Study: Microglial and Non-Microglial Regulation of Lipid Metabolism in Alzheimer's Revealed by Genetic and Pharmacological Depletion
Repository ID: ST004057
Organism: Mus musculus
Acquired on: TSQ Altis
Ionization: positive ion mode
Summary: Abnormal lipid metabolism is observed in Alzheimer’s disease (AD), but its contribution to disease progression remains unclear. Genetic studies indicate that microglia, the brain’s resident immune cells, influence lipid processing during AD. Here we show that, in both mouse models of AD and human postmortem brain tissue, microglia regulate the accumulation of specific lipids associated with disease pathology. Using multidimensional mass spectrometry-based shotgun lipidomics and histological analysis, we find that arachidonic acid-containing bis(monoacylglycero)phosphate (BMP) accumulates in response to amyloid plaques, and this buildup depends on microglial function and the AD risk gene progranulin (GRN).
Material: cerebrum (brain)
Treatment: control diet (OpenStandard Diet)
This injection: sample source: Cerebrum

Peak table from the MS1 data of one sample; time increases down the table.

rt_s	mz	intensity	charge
392	630.5	3.1e5	-
393	654.5	3.9e5	-
393	990.7	3.0e5	-
393	949.4	2.9e5	-
393	943.2	2.9e5	-
393	986.0	2.9e5	-
393	965.3	2.8e5	-
394	745.0	4.3e5	-
394	728.5	3.6e5	-
394	892.5	3.3e5	-
394	672.1	3.0e5	-
394	972.2	2.9e5	1
394	677.7	2.8e5	-
395	927.9	3.0e5	-
395	989.1	2.8e5	-
395	716.1	2.8e5	-
395	910.5	2.8e5	1
396	687.4	4.5e5	-
396	876.6	3.8e5	-
396	704.2	3.8e5	-
397	729.6	3.9e5	-
397	719.5	3.8e5	-
397	898.9	3.2e5	-
397	930.8	3.0e5	1
397	903.0	2.8e5	-
398	915.0	4.5e5	-
398	874.5	3.8e5	-
398	603.5	3.9e5	-
398	869.1	3.0e5	-
398	935.6	2.9e5	-
399	863.9	3.2e5	-
399	929.7	2.9e5	-
400	667.5	4.0e5	-
400	631.8	3.8e5	-
400	970.5	3.0e5	-
400	893.6	2.9e5	-
401	733.8	4.7e5	-
401	648.4	2.9e5	-
401	873.7	2.9e5	-
401	638.8	2.8e5	-
